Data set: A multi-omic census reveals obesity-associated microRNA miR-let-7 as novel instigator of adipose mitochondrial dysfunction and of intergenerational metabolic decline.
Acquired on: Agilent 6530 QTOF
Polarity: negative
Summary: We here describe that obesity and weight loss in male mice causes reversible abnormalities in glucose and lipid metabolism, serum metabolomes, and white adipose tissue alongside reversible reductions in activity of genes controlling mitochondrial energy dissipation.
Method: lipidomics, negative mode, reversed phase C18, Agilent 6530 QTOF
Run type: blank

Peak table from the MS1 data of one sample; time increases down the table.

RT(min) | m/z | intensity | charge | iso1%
12.42 | 622.006 | 9.2e2 | - | -
12.43 | 487.307 | 1.5e3 | - | -
12.43 | 612.318 | 1.3e3 | - | -
12.43 | 726.978 | 1.2e3 | - | -
12.43 | 269.246 | 1.1e3 | - | -
12.43 | 538.024 | 1.1e3 | - | -
12.43 | 445.996 | 9.6e2 | - | -
12.44 | 179.062 | 1.5e3 | - | -
12.44 | 464.135 | 1.4e3 | - | -
12.44 | 676.984 | 9.6e2 | - | -
12.45 | 171.099 | 1.2e3 | - | -
12.45 | 793.005 | 1.2e3 | - | -
12.45 | 1125.047 | 1.1e3 | - | -
12.45 | 146.977 | 1.1e3 | - | -
12.45 | 367.359 | 9.3e2 | - | -
12.45 | 736.997 | 9.1e2 | - | -
12.45 | 225.999 | 1.6e3 | - | -
12.45 | 198.046 | 1.1e3 | - | -
12.45 | 456.025 | 1.1e3 | - | -
12.45 | 706.979 | 9.3e2 | - | -
12.46 | 373.204 | 1.2e3 | - | -
12.46 | 808.978 | 9.5e2 | - | -
12.47 | 1012.984 | 1.1e3 | - | -
12.47 | 157.084 | 1.0e3 | - | -
12.47 | 359.191 | 9.6e2 | - | -
12.48 | 356.966 | 1.6e3 | - | -
12.48 | 233.036 | 1.4e3 | - | -
12.48 | 423.127 | 1.4e3 | - | -
12.48 | 161.047 | 1.0e3 | - | -
12.48 | 189.090 | 9.6e2 | - | -
12.48 | 889.004 | 9.5e2 | - | -
12.49 | 325.184 | 1.1e3 | - | -
12.49 | 294.182 | 1.0e3 | - | -
12.49 | 881.026 | 9.2e2 | - | -
12.49 | 446.204 | 1.5e3 | - | -
12.49 | 464.141 | 1.4e3 | - | -
12.49 | 547.020 | 1.3e3 | - | -
12.49 | 620.027 | 1.2e3 | - | -
12.49 | 385.001 | 1.1e3 | - | -
12.49 | 799.021 | 1.1e3 | - | -
12.49 | 241.099 | 1.1e3 | - | -
12.49 | 285.031 | 9.5e2 | - | -
12.50 | 769.000 | 1.3e3 | - | -
12.50 | 851.002 | 1.1e3 | - | -
12.50 | 499.174 | 9.8e2 | - | -
12.50 | 363.255 | 9.8e2 | - | -
12.51 | 465.019 | 1.4e3 | - | -
12.51 | 270.096 | 1.3e3 | - | -
12.51 | 239.004 | 1.2e3 | - | -
12.51 | 146.974 | 1.1e3 | - | -
12.51 | 347.146 | 1.0e3 | - | -
12.51 | 1060.999 | 9.5e2 | - | -
12.52 | 482.152 | 1.4e3 | - | -
12.52 | 151.001 | 1.4e3 | - | -
12.52 | 269.246 | 1.2e3 | - | -
12.53 | 174.005 | 1.4e3 | - | -
12.53 | 962.048 | 1.3e3 | - | -
12.54 | 520.910 | 1.4e3 | - | -
12.54 | 732.994 | 1.4e3 | - | -
12.54 | 799.030 | 1.1e3 | - | -
12.54 | 657.021 | 9.8e2 | - | -
12.54 | 155.081 | 9.8e2 | - | -
12.54 | 374.035 | 9.8e2 | - | -
12.54 | 449.014 | 1.6e3 | - | -
12.54 | 303.005 | 1.3e3 | - | -
12.54 | 311.169 | 1.3e3 | - | -
12.54 | 383.016 | 1.2e3 | - | -
12.54 | 430.974 | 1.1e3 | - | -
12.54 | 903.000 | 1.0e3 | - | -
12.54 | 401.137 | 1.0e3 | - | -
12.54 | 202.073 | 1.0e3 | - | -
12.54 | 361.127 | 9.9e2 | - | -
12.55 | 341.113 | 1.6e3 | - | -
12.55 | 202.034 | 1.3e3 | - | -
12.55 | 195.089 | 1.1e3 | - | -
12.55 | 1003.019 | 1.0e3 | - | -
12.55 | 565.322 | 9.6e2 | - | -
12.56 | 171.102 | 1.7e3 | - | -
12.56 | 309.177 | 1.3e3 | - | -
12.56 | 308.007 | 1.3e3 | - | -
12.57 | 221.003 | 1.5e3 | - | -
12.57 | 947.018 | 1.1e3 | - | -
12.57 | 551.291 | 9.9e2 | - | -
12.57 | 198.039 | 9.8e2 | - | -
12.57 | 594.978 | 9.7e2 | - | -
12.58 | 197.966 | 1.8e3 | - | -
12.58 | 297.086 | 1.3e3 | - | -
12.58 | 423.133 | 1.3e3 | - | -
12.58 | 454.119 | 1.0e3 | - | -
12.58 | 363.249 | 9.2e2 | - | -
12.59 | 775.021 | 9.7e2 | - | -
12.59 | 226.984 | 1.5e3 | - | -
12.59 | 142.121 | 1.3e3 | - | -
12.59 | 367.021 | 1.0e3 | - | -
12.59 | 644.976 | 1.0e3 | - | -
12.59 | 286.188 | 9.7e2 | - | -
12.59 | 627.218 | 9.6e2 | - | -
12.60 | 226.000 | 1.7e3 | - | -
12.60 | 182.993 | 1.2e3 | - | -
12.60 | 241.098 | 1.2e3 | - | -
12.60 | 793.012 | 1.1e3 | - | -
12.61 | 233.036 | 1.6e3 | - | -
12.61 | 311.173 | 1.6e3 | - | -
12.61 | 423.125 | 1.5e3 | - | -
12.61 | 179.061 | 1.5e3 | - | -
12.61 | 353.210 | 1.3e3 | - | -
12.61 | 777.021 | 1.2e3 | - | -
12.61 | 499.166 | 9.6e2 | - | -
12.62 | 359.190 | 9.7e2 | - | -
12.62 | 562.981 | 9.2e2 | - | -
12.63 | 170.014 | 1.1e3 | - | -
12.63 | 289.021 | 1.0e3 | - | -
12.63 | 808.980 | 1.0e3 | - | -
12.63 | 366.034 | 9.5e2 | - | -
12.64 | 489.289 | 9.7e2 | - | -
12.64 | 181.075 | 1.2e3 | - | -
12.64 | 745.014 | 1.2e3 | - | -
12.65 | 308.005 | 1.4e3 | - | -
12.65 | 274.967 | 1.3e3 | - | -
12.65 | 493.023 | 9.7e2 | - | -
12.66 | 195.084 | 1.2e3 | - | -
12.66 | 102.937 | 1.2e3 | - | -
12.66 | 523.328 | 1.2e3 | - | -
12.66 | 978.995 | 9.6e2 | - | -
12.66 | 454.124 | 9.5e2 | - | -
12.66 | 283.107 | 9.4e2 | - | -
12.67 | 155.030 | 1.7e3 | - | -
12.67 | 301.012 | 1.5e3 | - | -
12.67 | 309.182 | 1.4e3 | - | -
12.67 | 270.094 | 1.1e3 | - | -
12.67 | 363.255 | 1.0e3 | - | -
12.67 | 285.030 | 9.2e2 | - | -
12.68 | 261.133 | 1.1e3 | - | -
12.68 | 297.245 | 1.1e3 | - | -
12.68 | 758.996 | 9.5e2 | - | -
12.69 | 1094.985 | 1.2e3 | - | -
12.69 | 401.136 | 1.1e3 | - | -
12.69 | 160.062 | 1.0e3 | - | -
12.69 | 226.982 | 1.3e3 | - | -
12.69 | 423.001 | 1.1e3 | - | -
12.69 | 289.029 | 1.1e3 | - | -
12.69 | 609.999 | 1.0e3 | - | -
12.69 | 1101.001 | 9.5e2 | - | -
12.69 | 155.084 | 9.4e2 | - | -
12.70 | 896.995 | 1.2e3 | - | -
12.70 | 171.138 | 1.1e3 | - | -
12.70 | 1039.003 | 1.1e3 | - | -
12.70 | 512.978 | 9.2e2 | - | -
12.71 | 311.171 | 1.6e3 | - | -
12.71 | 560.999 | 1.2e3 | - | -
12.71 | 309.185 | 1.2e3 | - | -
12.71 | 261.138 | 1.0e3 | - | -
12.72 | 531.012 | 1.7e3 | - | -
12.72 | 309.177 | 1.7e3 | - | -
12.72 | 848.986 | 1.5e3 | - | -
12.72 | 327.115 | 1.1e3 | - | -
12.72 | 161.048 | 1.0e3 | - | -
12.72 | 830.967 | 9.2e2 | - | -
12.72 | 1177.778 | 9.2e2 | - | -
12.73 | 134.049 | 1.7e3 | - | -
12.73 | 221.007 | 1.2e3 | - | -
12.73 | 94.986 | 1.0e3 | - | -
12.73 | 234.978 | 1.0e3 | - | -
12.73 | 286.188 | 9.8e2 | - | -
12.73 | 991.001 | 9.7e2 | - | -
12.74 | 937.011 | 1.2e3 | - | -
12.74 | 512.354 | 9.8e2 | - | -
12.74 | 297.085 | 9.5e2 | - | -
12.74 | 857.003 | 1.4e3 | - | -
12.74 | 531.016 | 1.4e3 | - | -
12.74 | 465.017 | 1.3e3 | - | -
12.74 | 415.311 | 1.2e3 | - | -
12.74 | 203.103 | 1.1e3 | - | -
12.74 | 138.024 | 1.1e3 | - | -
12.74 | 594.983 | 1.0e3 | - | -
12.74 | 620.027 | 9.7e2 | - | -
12.75 | 221.004 | 1.4e3 | - | -
12.75 | 241.096 | 1.1e3 | - | -
12.75 | 384.938 | 1.1e3 | - | -
12.75 | 155.081 | 1.0e3 | - | -
12.75 | 181.072 | 1.0e3 | - | -
12.75 | 456.034 | 9.4e2 | - | -
12.76 | 410.317 | 1.1e3 | - | -
12.76 | 195.994 | 1.0e3 | - | -
12.76 | 712.003 | 9.3e2 | - | -
12.76 | 888.998 | 9.2e2 | - | -
12.76 | 370.011 | 9.1e2 | - | -
12.77 | 478.993 | 1.4e3 | - | -
12.77 | 875.014 | 1.0e3 | - | -
12.78 | 455.200 | 9.1e2 | - | -
12.78 | 851.007 | 1.1e3 | - | -
12.78 | 200.975 | 1.1e3 | - | -
12.78 | 704.009 | 1.1e3 | - | -
12.78 | 965.993 | 1.0e3 | - | -
12.78 | 963.017 | 9.5e2 | - | -
12.79 | 226.984 | 1.5e3 | - | -
12.79 | 581.395 | 1.2e3 | - | -
12.79 | 808.979 | 1.0e3 | - | -
12.79 | 353.208 | 9.3e2 | - | -
12.80 | 663.036 | 1.7e3 | - | -
